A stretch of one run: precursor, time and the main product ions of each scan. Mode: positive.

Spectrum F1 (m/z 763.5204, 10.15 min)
mass/charge  Int.
90.9443  9
101.0390  100
102.0965  11
158.9398  9
198.9559  7
200.9311  5
216.9066  7
218.9018  6
226.9351  24
437.1911  8
559.5190  6

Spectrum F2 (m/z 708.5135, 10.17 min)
mass/charge  Int.
200.9319  9
439.2012  16
440.1979  4
495.2630  100
496.2657  29
551.3268  95
552.3313  34
553.3331  7
607.3900  77
608.3943  31
609.3976  8
663.4557  55
664.4580  28
665.4577  7

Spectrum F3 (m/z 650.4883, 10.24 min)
mass/charge  Int.
336.2796  100
337.2825  24
614.5126  52
615.5154  23

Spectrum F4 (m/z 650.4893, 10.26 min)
mass/charge  Int.
336.2794  100
337.2820  22
614.5119  50
615.5149  24

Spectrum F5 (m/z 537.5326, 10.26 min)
mass/charge  Int.
281.2821  15
282.2657  100
283.2678  20
299.2922  20
300.2949  5

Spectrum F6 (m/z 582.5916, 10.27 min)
mass/charge  Int.
281.2807  30
282.2660  100
283.2690  23
299.2930  47
300.2975  10
537.5328  21
538.5373  9

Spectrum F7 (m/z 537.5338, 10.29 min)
mass/charge  Int.
281.2812  17
282.2657  100
283.2678  22
299.2926  18
300.2958  4

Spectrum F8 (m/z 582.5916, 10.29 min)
mass/charge  Int.
281.2809  23
282.2666  100
283.2675  23
299.2933  51
300.2956  13
537.5306  16
538.5323  5

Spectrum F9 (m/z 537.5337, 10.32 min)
mass/charge  Int.
200.9325  5
281.2794  18
282.2657  100
283.2704  31
284.2723  5
299.2943  22
537.5323  6

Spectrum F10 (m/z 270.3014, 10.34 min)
mass/charge  Int.
72.0449  3
97.0712  4
152.9718  4
184.1851  5
186.2000  36
187.2023  4
204.0417  3
226.2350  14
227.2335  4
254.2310  3
268.2488  4
270.3011  100

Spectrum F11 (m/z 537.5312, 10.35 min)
mass/charge  Int.
158.9375  5
200.9316  18
281.2797  16
282.2667  100
283.2709  26
299.2913  20

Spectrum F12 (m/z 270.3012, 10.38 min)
mass/charge  Int.
69.0340  3
134.9769  3
136.0259  3
186.2006  34
187.2027  3
226.2352  27
268.2476  4
270.3020  100

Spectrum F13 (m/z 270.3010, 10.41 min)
mass/charge  Int.
146.9769  2
184.1898  3
186.2006  29
204.0403  5
226.2334  10
227.2365  4
270.3003  100

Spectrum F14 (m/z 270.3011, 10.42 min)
mass/charge  Int.
134.9773  3
184.1805  3
186.2014  14
187.1967  3
226.2345  19
227.2417  3
268.2501  3
270.2995  100

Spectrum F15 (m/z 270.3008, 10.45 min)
mass/charge  Int.
102.0975  4
132.9633  3
134.9776  3
186.2003  31
226.2393  17
254.2324  4
268.2465  4
270.3010  100

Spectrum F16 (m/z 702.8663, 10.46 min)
mass/charge  Int.
90.9435  15
158.9393  36
200.9319  5
216.9059  4
226.9339  100
294.9249  6
362.9144  19
363.9175  5
430.9044  10
495.2610  5
551.3212  6
607.3892  5
663.4529  4

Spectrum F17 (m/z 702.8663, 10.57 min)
mass/charge  Int.
158.9404  29
226.9333  100
294.9285  5
362.9136  12
430.9096  5
495.2569  4
551.3265  6

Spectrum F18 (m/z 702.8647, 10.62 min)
mass/charge  Int.
90.9440  11
158.9405  25
200.9352  6
226.9339  100
227.9348  5
294.9272  4
362.9166  21
430.9036  5
495.2621  4

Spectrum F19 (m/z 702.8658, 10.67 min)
mass/charge  Int.
90.9420  9
158.9409  18
226.9328  100
362.9194  14

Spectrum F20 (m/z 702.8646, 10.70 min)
mass/charge  Int.
90.9442  6
158.9409  19
226.9333  100
227.9387  5
294.9273  6
362.9149  15
430.9092  5

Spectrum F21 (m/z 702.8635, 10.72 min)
mass/charge  Int.
90.9470  5
158.9392  20
226.9338  100
294.9265  7
362.9160  11

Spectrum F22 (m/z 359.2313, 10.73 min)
mass/charge  Int.
90.9441  34
156.9632  8
158.9413  21
221.0251  5
357.1932  7
359.2313  100

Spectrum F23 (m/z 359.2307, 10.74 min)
mass/charge  Int.
90.9431  59
156.9623  12
158.9400  53
226.9345  14
299.1500  7
357.1932  11
359.2301  100

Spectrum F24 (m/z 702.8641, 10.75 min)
mass/charge  Int.
158.9415  20
226.9342  100
362.9162  15

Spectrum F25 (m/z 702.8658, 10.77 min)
mass/charge  Int.
90.9450  6
158.9414  29
226.9337  100
362.9168  18

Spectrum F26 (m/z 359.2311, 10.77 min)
mass/charge  Int.
90.9447  49
156.9595  7
158.9395  38
226.9347  13
357.2006  5
359.2316  100

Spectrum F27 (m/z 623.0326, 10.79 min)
mass/charge  Int.
90.9434  6
216.9050  6
226.9338  21
289.9361  11
290.9138  6
331.9425  10
349.9648  7
393.9598  13
413.9699  9
415.9685  12
455.9752  16
457.9806  7
475.9896  18
477.9833  25
540.0055  100
541.0093  7
558.0165  19
623.0318  100

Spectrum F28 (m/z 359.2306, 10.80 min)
mass/charge  Int.
90.9436  54
146.9794  5
158.9389  27
226.9371  4
291.1090  5
359.2312  100

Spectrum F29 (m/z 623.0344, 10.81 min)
mass/charge  Int.
90.9450  8
158.9383  7
200.9314  8
216.9026  17
217.0615  9
226.9326  12
331.9424  8
351.9521  8
393.9656  17
413.9695  16
415.9691  11
455.9785  18
475.9932  23
476.9961  8
477.9857  41
540.0034  82
558.0203  29
623.0330  100

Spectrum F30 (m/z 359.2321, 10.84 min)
mass/charge  Int.
90.9432  37
156.9706  5
158.9421  11
222.9609  4
357.1900  7
359.2289  100

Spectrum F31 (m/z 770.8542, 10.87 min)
mass/charge  Int.
158.9391  14
194.9825  19
226.9329  100
227.9373  9
294.9285  9
362.9180  15
430.9047  12
437.1927  6

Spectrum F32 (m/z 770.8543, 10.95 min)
mass/charge  Int.
158.9396  11
194.9831  11
226.9339  100
294.9245  6
362.9185  23
430.9088  10
437.2047  5

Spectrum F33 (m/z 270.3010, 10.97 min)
mass/charge  Int.
69.0324  4
102.0942  3
132.9633  3
134.9753  3
186.1993  27
187.2026  4
214.0818  3
226.2357  21
268.2471  6
270.3009  100

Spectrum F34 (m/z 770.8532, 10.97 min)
mass/charge  Int.
158.9399  11
194.9822  20
226.9340  100
362.9190  13
430.9042  11

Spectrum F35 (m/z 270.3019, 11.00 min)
mass/charge  Int.
69.0307  5
102.0967  8
134.9792  3
186.2004  40
204.0425  4
226.2340  18
268.2451  4
270.3012  100

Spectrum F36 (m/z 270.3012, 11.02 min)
mass/charge  Int.
184.1840  4
186.1998  37
187.2041  4
204.0370  4
226.2352  17
227.2357  6
270.3010  100

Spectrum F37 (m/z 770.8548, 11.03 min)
mass/charge  Int.
90.9447  5
158.9409  14
194.9819  16
200.9344  6
226.9340  100
227.9352  10
294.9235  6
362.9189  26
430.9075  12
437.2003  4

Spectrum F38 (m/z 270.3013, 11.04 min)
mass/charge  Int.
102.0961  6
106.0561  4
128.1187  3
132.9610  7
134.9784  7
173.1532  4
184.1847  3
186.2007  30
200.9899  4
203.0442  4
226.2358  19
270.3017  100

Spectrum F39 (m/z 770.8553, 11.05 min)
mass/charge  Int.
90.9438  4
158.9405  14
194.9830  20
226.9336  100
362.9177  18
430.9136  8

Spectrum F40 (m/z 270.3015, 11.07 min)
mass/charge  Int.
102.0944  7
186.2001  35
204.0403  6
212.0794  4
226.2360  19
230.1186  4
231.1152  3
268.2496  12
270.3014  100

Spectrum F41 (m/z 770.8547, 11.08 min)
mass/charge  Int.
158.9402  17
194.9851  14
226.9341  100
294.9284  9
362.9174  34
430.9103  14
633.1385  4

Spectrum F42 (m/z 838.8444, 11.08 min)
mass/charge  Int.
158.9386  8
226.9333  100
294.9224  15
362.9174  49
430.9086  31
498.8973  6
566.8897  6

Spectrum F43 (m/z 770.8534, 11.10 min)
mass/charge  Int.
158.9394  19
194.9810  15
226.9341  100
227.9391  4
292.9516  4
362.9171  34
430.9087  17
633.1509  4

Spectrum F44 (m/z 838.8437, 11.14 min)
mass/charge  Int.
90.9439  8
158.9395  15
226.9334  100
227.9390  4
294.9257  15
362.9177  35
430.9074  33
498.8996  8
566.8902  6
767.4740  4

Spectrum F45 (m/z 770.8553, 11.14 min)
mass/charge  Int.
90.9442  5
158.9398  18
194.9824  15
226.9331  100
294.9290  5
362.9162  32
430.9119  12
437.1959  5

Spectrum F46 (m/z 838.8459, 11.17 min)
mass/charge  Int.
158.9380  14
226.9335  100
294.9274  9
362.9170  32
430.9073  33

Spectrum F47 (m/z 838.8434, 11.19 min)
mass/charge  Int.
90.9443  4
158.9405  11
226.9337  100
294.9279  12
362.9164  44
430.9065  32
498.8949  5

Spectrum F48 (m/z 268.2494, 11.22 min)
mass/charge  Int.
109.0741  16
114.0978  17
186.2007  100
226.2351  65
268.2471  15

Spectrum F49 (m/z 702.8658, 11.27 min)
mass/charge  Int.
90.9438  10
158.9404  20
226.9340  100
294.9263  4
362.9159  10
430.9101  7

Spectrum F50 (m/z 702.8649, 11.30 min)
mass/charge  Int.
90.9439  7
158.9399  29
226.9346  100
362.9174  16
430.9083  4

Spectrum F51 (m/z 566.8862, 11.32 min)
mass/charge  Int.
90.9429  19
158.9405  54
226.9342  88
281.2810  18
282.2662  100
283.2692  22
299.2920  20
300.3000  5
309.3142  22
310.2989  92
311.3041  18
327.3257  25

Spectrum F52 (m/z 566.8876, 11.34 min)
mass/charge  Int.
90.9438  20
156.9645  5
158.9404  51
226.9339  95
281.2817  16
282.2661  100
283.2678  18
299.2925  21
309.3134  14
310.2986  83
311.3035  21
327.3249  17
328.3334  6
564.6124  4

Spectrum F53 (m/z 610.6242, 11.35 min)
mass/charge  Int.
90.9439  16
132.9581  10
158.9407  17
200.9329  54
204.0399  7
226.9331  14
281.2843  27
282.2668  100
283.2716  14
299.2916  38
300.2987  13
309.3141  18
310.2995  84
311.3019  27
327.3282  41
328.3336  7
565.5655  33
566.5684  13

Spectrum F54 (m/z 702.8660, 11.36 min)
mass/charge  Int.
158.9402  20
226.9345  100
227.9371  4
294.9267  5
362.9182  15
430.9144  4

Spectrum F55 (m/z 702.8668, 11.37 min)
mass/charge  Int.
90.9429  9
158.9397  29
226.9343  100
294.9262  5
362.9188  13
430.9064  6

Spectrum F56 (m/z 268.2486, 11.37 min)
mass/charge  Int.
186.1998  100
198.9774  16
202.0269  14
226.2354  77

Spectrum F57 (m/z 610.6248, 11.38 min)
mass/charge  Int.
90.9436  7
132.9616  14
158.9424  19
200.9331  52
204.0411  9
226.9334  24
270.9648  9
281.2810  26
282.2666  100
283.2701  10
299.2927  41
300.2969  14
309.3136  25
310.2973  74
311.3020  24
327.3281  38
565.5685  24
566.5656  12

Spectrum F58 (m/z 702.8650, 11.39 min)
mass/charge  Int.
90.9427  6
158.9402  17
226.9344  100
227.9354  4
294.9259  5
362.9166  12

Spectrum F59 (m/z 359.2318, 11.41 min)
mass/charge  Int.
90.9434  46
156.9695  5
158.9390  28
222.9568  6
226.9375  11
359.2309  100

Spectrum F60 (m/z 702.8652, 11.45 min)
mass/charge  Int.
90.9430  8
158.9391  22
226.9342  100
227.9368  4
362.9202  11
430.9054  6

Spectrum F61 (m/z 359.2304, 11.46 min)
mass/charge  Int.
90.9441  46
156.9671  6
158.9394  8
226.9334  16
357.1839  5
359.2294  100

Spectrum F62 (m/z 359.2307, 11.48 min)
mass/charge  Int.
90.9438  46
154.9657  5
156.9610  5
158.9405  27
222.9597  5
226.9322  6
316.1493  5
357.1902  6
359.2303  100

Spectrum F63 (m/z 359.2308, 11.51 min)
mass/charge  Int.
90.9448  48
158.9403  28
159.9808  5
219.0428  6
222.9543  7
226.9349  18
357.1900  6
359.2317  100

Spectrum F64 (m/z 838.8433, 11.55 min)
mass/charge  Int.
90.9429  4
158.9404  23
226.9333  100
227.9372  4
292.9554  4
294.9257  15
362.9210  33
430.9070  26
498.8974  6
835.5136  5

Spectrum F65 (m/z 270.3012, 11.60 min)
mass/charge  Int.
132.9607  6
184.1843  12
186.2005  24
204.0412  4
226.2358  24
227.2426  5
254.2286  6
268.2453  5
270.3020  100

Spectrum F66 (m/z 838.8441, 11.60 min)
mass/charge  Int.
158.9397  14
226.9330  100
227.9361  6
292.9519  4
294.9253  12
362.9178  38
430.9078  29
498.8969  6

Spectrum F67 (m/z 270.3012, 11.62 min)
mass/charge  Int.
85.0665  5
102.0970  4
146.9773  4
184.1852  7
186.1735  4
186.2014  31
187.2032  5
204.0389  5
226.2345  20
227.2373  5
268.2470  8
270.3015  100

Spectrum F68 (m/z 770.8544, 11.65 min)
mass/charge  Int.
90.9435  7
158.9396  16
194.9829  12
226.9333  100
227.9359  7
294.9286  7
362.9160  32
363.9224  4
430.9061  20
437.1977  7

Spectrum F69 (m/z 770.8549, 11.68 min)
mass/charge  Int.
158.9391  14
226.9340  100
227.9360  4
294.9283  9
362.9209  23
430.9063  10
437.1978  4

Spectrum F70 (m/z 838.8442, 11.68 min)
mass/charge  Int.
158.9388  17
200.9292  4
226.9338  100
227.9393  5
294.9232  18
362.9181  49
430.9078  37
431.9086  4
498.9002  7
566.8762  7

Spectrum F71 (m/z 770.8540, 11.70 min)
mass/charge  Int.
90.9448  5
158.9407  15
159.9431  4
194.9821  14
226.9339  100
228.9378  5
294.9235  8
362.9184  26
430.9026  7

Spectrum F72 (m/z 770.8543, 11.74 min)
mass/charge  Int.
90.9419  4
158.9393  15
194.9840  20
226.9335  100
294.9281  8
362.9178  24
363.9174  4
430.9084  9

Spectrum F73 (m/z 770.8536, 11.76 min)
mass/charge  Int.
158.9402  12
194.9823  14
226.9338  100
294.9233  7
362.9184  20
430.9126  8
633.1494  4
727.4949  5
728.4901  4

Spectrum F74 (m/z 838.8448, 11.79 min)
mass/charge  Int.
158.9393  14
226.9332  100
227.9411  6
240.9642  4
294.9257  8
298.9603  4
362.9172  29
363.9260  4
430.9087  41
498.9013  7
566.8924  7
835.5150  5

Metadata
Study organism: Rivulariaceae
Mass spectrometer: maXis
Run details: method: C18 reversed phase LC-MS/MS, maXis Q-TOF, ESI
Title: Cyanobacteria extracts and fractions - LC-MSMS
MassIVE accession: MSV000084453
